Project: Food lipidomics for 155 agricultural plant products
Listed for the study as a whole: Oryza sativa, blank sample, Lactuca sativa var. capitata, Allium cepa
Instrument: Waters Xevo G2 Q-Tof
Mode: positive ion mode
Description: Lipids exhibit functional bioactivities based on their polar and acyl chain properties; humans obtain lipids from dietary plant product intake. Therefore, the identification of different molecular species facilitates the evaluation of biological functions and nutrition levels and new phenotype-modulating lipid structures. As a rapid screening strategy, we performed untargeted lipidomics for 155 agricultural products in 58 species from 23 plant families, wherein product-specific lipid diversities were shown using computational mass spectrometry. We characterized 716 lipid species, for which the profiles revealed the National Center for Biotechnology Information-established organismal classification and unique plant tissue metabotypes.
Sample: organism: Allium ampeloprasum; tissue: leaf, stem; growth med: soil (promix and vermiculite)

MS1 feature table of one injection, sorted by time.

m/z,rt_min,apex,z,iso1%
575.5070,4.75,4.9e2,-,-
612.5967,4.78,7.1e2,-,-
171.1477,4.81,4.4e2,-,-
1195.8239,4.86,1.0e3,-,-
919.5619,4.86,7.2e2,-,-
568.4194,4.86,6.3e2,-,-
811.5988,4.86,5.5e2,-,-
619.5347,4.86,4.4e2,-,-
477.4545,4.86,3.9e2,-,-
990.7098,4.86,3.8e2,-,-
452.3603,4.89,1.4e3,-,-
610.1825,4.89,1.3e3,-,-
170.1268,4.89,7.6e2,-,-
1170.8070,4.92,8.0e2,-,-
842.5877,4.92,7.8e2,1,37
904.5919,4.92,5.5e2,-,-
714.5135,4.92,4.8e2,-,-
839.6499,4.92,4.7e2,-,-
569.4399,4.95,5.7e2,-,-
661.5506,4.95,4.7e2,-,-
573.4932,4.95,4.6e2,-,-
118.0892,4.95,4.0e2,-,-
449.3345,4.95,3.3e2,-,-
574.5201,4.97,1.5e3,-,-
798.6504,4.97,1.4e3,-,-
429.3675,4.97,9.4e2,-,-
677.6196,4.97,4.6e2,-,-
429.3752,4.99,9.8e2,-,-
1452.0293,4.99,5.4e2,-,-
826.6448,4.99,5.0e2,-,-
391.2863,5.03,1.1e3,-,-
912.5325,5.03,7.3e2,-,-
904.5529,5.03,6.2e2,-,-
712.5067,5.03,3.8e2,-,-
392.2840,5.03,3.7e2,-,-
449.4755,5.03,3.2e2,-,-
331.2851,5.07,8.2e2,-,-
430.3762,5.07,7.9e2,-,-
840.6289,5.07,5.4e2,-,-
782.6555,5.10,5.0e2,-,-
620.5345,5.12,8.2e2,-,-
889.5783,5.12,5.1e2,-,-
873.5333,5.12,3.6e2,-,-
654.6073,5.18,8.7e2,-,-
894.1493,5.20,1.1e3,-,-
1339.8159,5.20,1.0e3,2,178
894.0571,5.20,5.4e2,-,-
895.7569,5.24,5.4e2,-,-
683.6454,5.26,9.4e2,-,-
615.2449,5.26,6.0e2,-,-
917.5383,5.26,3.1e2,-,-
1452.0481,5.26,2.9e2,-,-
953.5900,5.28,1.1e3,1,56
682.6491,5.28,8.4e2,-,-
981.5154,5.28,8.1e2,-,-
568.4325,5.28,7.2e2,-,-
663.5744,5.28,6.3e2,-,-
976.7333,5.28,6.1e2,-,-
1018.7409,5.28,4.2e2,-,-
756.5488,5.31,1.4e3,-,-
586.5386,5.31,1.1e3,-,-
568.4241,5.31,7.3e2,-,-
682.6137,5.31,6.9e2,-,-
580.5416,5.31,5.9e2,-,-
866.6830,5.31,5.3e2,-,-
555.4427,5.31,5.0e2,-,-
716.5184,5.31,4.6e2,-,-
460.3711,5.31,4.6e2,-,-
760.5927,5.34,1.4e3,1,54
788.6229,5.34,1.3e3,1,77
789.5945,5.34,5.5e2,-,-
551.5185,5.34,3.7e2,-,-
866.6142,5.34,2.9e2,-,-
826.6451,5.35,1.4e3,-,-
780.5653,5.35,1.3e3,-,-
781.5555,5.35,8.7e2,-,-
953.5239,5.35,3.9e2,-,-
570.4313,5.35,3.8e2,-,-
903.5511,5.35,3.8e2,-,-
978.5945,5.35,2.7e2,-,-
588.5383,5.36,1.2e3,-,-
551.4280,5.36,1.1e3,-,-
858.6231,5.36,8.8e2,-,-
685.2043,5.36,7.4e2,-,-
887.5665,5.36,6.9e2,-,-
952.6321,5.36,4.5e2,-,-
617.5075,5.38,1.1e3,-,-
188.9599,5.38,9.7e2,-,-
785.5842,5.38,9.4e2,-,-
787.5965,5.38,9.2e2,-,-
846.6109,5.38,8.4e2,-,-
859.6150,5.38,5.3e2,-,-
552.5083,5.38,3.7e2,-,-
924.7043,5.38,3.1e2,-,-
783.5840,5.40,1.3e3,-,-
569.4368,5.40,8.0e2,-,-
748.6055,5.40,7.6e2,-,-
170.1304,5.40,7.5e2,-,-
190.9599,5.40,6.4e2,-,-
790.6285,5.40,3.5e2,-,-
870.6193,5.43,5.8e2,-,-
191.1070,5.43,5.3e2,-,-
177.1660,5.43,3.2e2,-,-
149.9318,5.46,1.3e3,-,-
690.5145,5.46,7.2e2,-,-
688.4885,5.46,6.0e2,-,-
207.1582,5.46,5.1e2,-,-
610.4981,5.46,5.0e2,-,-
828.6399,5.48,1.2e3,-,-
646.5966,5.48,9.9e2,-,-
598.5542,5.48,8.2e2,-,-
1020.7905,5.48,4.0e2,-,-
869.6557,5.48,3.1e2,-,-
803.6408,5.51,5.4e2,-,-
149.0229,5.55,8.1e2,-,-
811.6851,5.58,9.0e2,-,-
951.5878,5.58,8.6e2,-,-
690.5037,5.58,6.8e2,-,-
757.5663,5.58,5.5e2,-,-
915.5309,5.58,4.8e2,-,-
874.5814,5.58,4.0e2,-,-
784.5474,5.60,4.0e2,-,-
689.4962,5.60,3.7e2,-,-
679.6186,5.60,2.7e2,-,-
631.6091,5.60,2.7e2,-,-
603.5264,5.62,6.5e2,-,-
604.5400,5.62,4.7e2,-,-
790.6583,5.62,3.3e2,-,-
886.5931,5.62,3.3e2,-,-
1192.8634,5.63,7.6e2,-,-
630.5812,5.63,7.4e2,-,-
397.3822,5.63,6.4e2,-,-
714.5101,5.63,4.9e2,-,-
666.6074,5.63,3.1e2,-,-
858.6288,5.64,1.0e3,-,-
811.6337,5.64,6.6e2,-,-
886.5616,5.64,6.1e2,-,-
878.6400,5.64,5.2e2,-,-
761.6272,5.64,3.4e2,-,-
171.1511,5.64,3.1e2,-,-
381.4110,5.66,1.2e3,-,-
908.5397,5.66,8.9e2,-,-
1576.1832,5.66,7.3e2,-,-
425.2928,5.66,3.8e2,-,-
945.5684,5.66,3.7e2,-,-
842.5661,5.66,3.1e2,-,-
1046.7907,5.66,2.8e2,-,-
787.6219,5.67,5.0e2,1,77
555.4502,5.67,4.4e2,-,-
785.5539,5.67,4.3e2,-,-
874.0596,5.67,3.6e2,-,-
167.0357,5.67,3.4e2,-,-
995.7804,5.68,1.1e3,1,60
1053.7772,5.68,1.1e3,-,-
943.7501,5.68,5.6e2,-,-
781.5688,5.68,5.3e2,-,-
868.6354,5.68,5.0e2,-,-
916.7162,5.68,3.3e2,-,-
568.4227,5.70,6.3e2,-,-
425.8020,5.70,5.3e2,-,-
885.5447,5.70,4.8e2,-,-
846.6269,5.70,3.9e2,-,-
756.5532,5.72,1.4e3,1,38
804.6781,5.72,1.3e3,-,-
780.5400,5.72,6.9e2,-,-
691.5046,5.72,5.2e2,-,-
812.6223,5.72,4.9e2,-,-
818.6653,5.72,4.6e2,-,-
167.0307,5.72,3.2e2,-,-
841.6783,5.72,2.9e2,-,-
873.0659,5.72,2.9e2,-,-
895.5544,5.74,1.5e3,-,-
1000.7536,5.74,9.8e2,-,-
568.4319,5.74,6.3e2,-,-
875.6324,5.74,5.2e2,-,-
977.7529,5.74,4.2e2,-,-
847.6271,5.74,4.1e2,-,-
535.4254,5.76,1.3e3,-,-
840.6414,5.76,9.3e2,-,-
1046.7656,5.78,8.2e2,-,-
711.6889,5.78,6.4e2,-,-
716.5177,5.78,5.7e2,-,-
850.5905,5.78,4.6e2,-,-
1193.8558,5.78,4.0e2,-,-
207.1583,5.78,4.0e2,-,-
955.6156,5.78,3.8e2,-,-
426.3094,5.78,2.8e2,-,-
780.5532,5.79,1.4e3,-,-
784.6650,5.79,1.4e3,-,-
391.2826,5.79,1.3e3,-,-
149.0257,5.79,8.3e2,-,-
896.6899,5.79,7.2e2,1,79
896.5649,5.79,5.7e2,-,-
190.9618,5.79,5.5e2,-,-
689.4916,5.79,5.1e2,-,-
886.5778,5.79,4.0e2,-,-
691.5165,5.79,3.4e2,-,-
951.6010,5.79,2.7e2,-,-
147.9311,5.81,1.3e3,-,-
896.6750,5.81,1.1e3,1,53
559.5204,5.81,8.2e2,-,-
1058.7284,5.81,7.8e2,-,-
761.5836,5.81,6.1e2,-,-
907.5317,5.81,5.7e2,-,-
411.7865,5.81,3.8e2,-,-
448.8354,5.83,7.9e2,-,-
802.6352,5.83,7.0e2,-,-
830.5659,5.83,4.8e2,-,-
378.3270,5.85,5.6e2,2,46
792.5617,5.85,4.9e2,-,-
812.6319,5.85,4.5e2,-,-
715.5246,5.85,4.4e2,-,-
851.6195,5.85,4.2e2,-,-
279.1606,5.85,4.1e2,-,-
915.5822,5.85,2.9e2,-,-
520.2996,5.87,1.4e3,-,-
835.6518,5.87,1.3e3,-,-
895.5417,5.87,1.1e3,-,-
759.2357,5.87,1.1e3,-,-
756.5635,5.87,9.5e2,-,-
903.5623,5.87,8.3e2,1,45
786.6002,5.87,7.6e2,-,-
690.5142,5.87,6.9e2,-,-
714.4861,5.87,5.1e2,-,-
959.5823,5.87,4.7e2,-,-
1194.8690,5.87,4.3e2,-,-
861.5478,5.87,4.2e2,-,-
885.5532,5.87,3.8e2,-,-
129.1015,5.87,3.7e2,-,-
111.0910,5.87,3.1e2,-,-
756.5503,5.89,1.3e3,-,-
836.6740,5.89,1.2e3,-,-
954.7595,5.89,1.1e3,-,-
855.7086,5.89,9.9e2,-,-
640.5924,5.89,6.8e2,-,-
413.8008,5.89,5.1e2,-,-
869.6714,5.92,1.2e3,-,-
1004.7722,5.92,9.2e2,-,-
551.4195,5.92,9.0e2,-,-
862.0688,5.92,6.8e2,-,-
554.4270,5.92,5.3e2,-,-
692.6545,5.92,4.6e2,-,-
787.6245,5.92,3.8e2,-,-
425.2934,5.95,9.3e2,-,-
338.3394,5.95,9.3e2,-,-
551.4336,5.95,7.1e2,-,-
426.2987,5.95,5.0e2,-,-
429.3745,5.95,3.1e2,-,-
808.5639,5.95,3.0e2,-,-
861.6453,5.98,1.3e3,-,-
688.6336,5.98,1.3e3,-,-
823.6720,5.98,7.4e2,-,-
448.8406,5.98,7.0e2,-,-
190.9589,5.98,6.4e2,-,-
551.4097,5.98,4.8e2,-,-
765.6285,6.02,1.0e3,-,-
575.4955,6.02,8.0e2,-,-
845.6810,6.05,8.5e2,-,-
1028.7451,6.05,5.3e2,-,-
712.4890,6.05,5.1e2,-,-
845.6301,6.05,4.6e2,-,-
907.5183,6.05,3.7e2,-,-
844.5998,6.08,8.4e2,-,-
1161.5549,6.08,5.8e2,-,-
593.2710,6.11,1.4e3,-,-
714.5057,6.11,9.6e2,-,-
838.6889,6.11,7.4e2,-,-
715.4897,6.11,4.7e2,1,70
929.6298,6.11,4.0e2,-,-
764.6237,6.14,4.9e2,-,-
1196.8810,6.16,1.2e3,-,-
165.1279,6.16,1.2e3,-,-
909.5207,6.16,3.7e2,-,-
118.0872,6.16,2.9e2,-,-
759.5895,6.19,8.0e2,-,-
792.5493,6.19,6.9e2,-,-
781.5561,6.19,6.2e2,-,-
765.5345,6.19,6.0e2,-,-
839.6648,6.19,4.2e2,-,-
901.5533,6.21,1.4e3,1,45
839.6498,6.21,7.9e2,-,-
761.5690,6.21,5.2e2,-,-
170.1241,6.21,4.7e2,-,-
854.6355,6.21,3.6e2,-,-
1162.5398,6.21,2.8e2,-,-
855.5264,6.25,9.6e2,-,-
844.5793,6.25,9.5e2,-,-
535.4324,6.25,8.3e2,-,-
714.4942,6.25,8.2e2,-,-
1159.5310,6.25,7.2e2,1,96
691.5046,6.25,4.9e2,-,-
688.5055,6.25,4.8e2,-,-
614.5915,6.25,3.1e2,-,-
915.5771,6.25,2.7e2,-,-
895.5476,6.28,1.1e3,-,-
691.5189,6.28,8.0e2,-,-
426.3070,6.31,8.9e2,-,-
551.5552,6.31,8.2e2,-,-
869.6662,6.31,5.4e2,-,-
863.6792,6.31,4.3e2,-,-
1011.8582,6.31,3.5e2,-,-
413.7958,6.32,1.0e3,-,-
576.5052,6.32,4.4e2,-,-
928.7407,6.32,4.3e2,-,-
425.7993,6.34,1.4e3,2,57
759.5742,6.34,1.1e3,-,-
149.9340,6.34,8.5e2,-,-
644.6092,6.34,6.5e2,-,-
858.5937,6.34,2.7e2,-,-
682.6631,6.35,1.3e3,-,-
737.4768,6.35,8.1e2,-,-
712.6730,6.35,7.0e2,-,-
190.9597,6.35,6.5e2,-,-
712.4988,6.35,4.9e2,-,-
885.5529,6.35,3.6e2,-,-
740.4837,6.35,3.4e2,-,-
633.6042,6.35,3.0e2,-,-
780.0339,6.36,1.3e3,2,150
747.6070,6.36,1.1e3,1,61
714.5047,6.36,8.0e2,-,-
873.7148,6.36,6.8e2,-,-
1056.8004,6.36,6.5e2,-,-
392.7832,6.36,4.2e2,-,-
536.4183,6.36,3.0e2,-,-
797.5307,6.36,2.9e2,-,-
843.6828,6.36,2.8e2,-,-
137.0597,6.38,7.3e2,-,-
739.4894,6.38,6.3e2,-,-
892.5299,6.38,6.2e2,-,-
1460.9563,6.38,5.2e2,-,-
631.6081,6.38,4.8e2,-,-
392.7751,6.38,4.5e2,-,-
909.7301,6.38,2.7e2,-,-
832.2457,6.39,1.0e3,-,-
785.5546,6.39,6.8e2,-,-
895.5711,6.39,3.5e2,-,-
613.5739,6.39,3.5e2,-,-
129.1043,6.39,3.0e2,-,-
784.5730,6.41,1.1e3,-,-
688.4866,6.41,7.1e2,-,-
750.6247,6.41,4.1e2,-,-
338.3468,6.41,4.0e2,-,-
461.3790,6.41,3.3e2,-,-
882.7015,6.41,3.2e2,-,-
787.5711,6.41,2.7e2,-,-
633.5721,6.42,1.1e3,-,-
690.5070,6.42,1.0e3,-,-
1199.9066,6.42,4.2e2,-,-
757.5614,6.42,3.8e2,-,-
848.7268,6.42,2.8e2,-,-
752.7357,6.42,2.7e2,-,-
535.4314,6.44,7.3e2,1,49
190.9624,6.44,6.2e2,-,-
695.4600,6.44,4.6e2,-,-
847.6813,6.44,3.2e2,-,-
556.4471,6.44,3.1e2,-,-
149.9384,6.44,2.7e2,-,-
149.0257,6.45,8.9e2,-,-
551.4323,6.45,4.8e2,-,-
785.5909,6.45,4.6e2,-,-
572.5431,6.47,3.2e2,-,-
858.6226,6.49,3.1e2,-,-
462.8561,6.49,3.0e2,-,-
897.7223,6.49,2.9e2,-,-
772.2671,6.50,7.0e2,-,-
756.5388,6.50,5.7e2,-,-
821.6508,6.50,5.2e2,-,-
763.6048,6.50,4.3e2,-,-
129.1016,6.50,3.0e2,-,-
783.6453,6.51,1.1e3,-,-
784.6586,6.51,9.6e2,-,-
714.4900,6.51,7.9e2,-,-
188.9608,6.51,7.3e2,-,-
875.5294,6.51,5.6e2,-,-
392.2842,6.51,4.9e2,-,-
895.5150,6.51,3.9e2,-,-
815.6641,6.52,1.1e3,-,-
785.5724,6.52,7.2e2,-,-
774.2717,6.52,5.1e2,-,-
907.5249,6.52,4.7e2,1,68
906.5200,6.52,3.1e2,-,-
883.6430,6.52,3.0e2,-,-
814.6694,6.53,1.3e3,-,-
565.5464,6.53,6.6e2,-,-
765.5999,6.53,6.6e2,-,-
983.8141,6.53,4.5e2,-,-
885.5513,6.53,4.1e2,-,-
750.6013,6.53,3.9e2,-,-
783.5434,6.53,3.8e2,-,-
423.4553,6.53,3.6e2,-,-
568.4247,6.53,3.6e2,-,-
456.5168,6.53,3.4e2,-,-
905.5197,6.53,3.1e2,-,-
874.6955,6.53,2.9e2,-,-
780.5470,6.54,9.9e2,-,-
465.4552,6.54,5.9e2,-,-
699.5802,6.54,5.1e2,-,-
171.1372,6.54,3.8e2,-,-
847.7019,6.54,3.6e2,-,-
947.7898,6.55,4.1e2,-,-
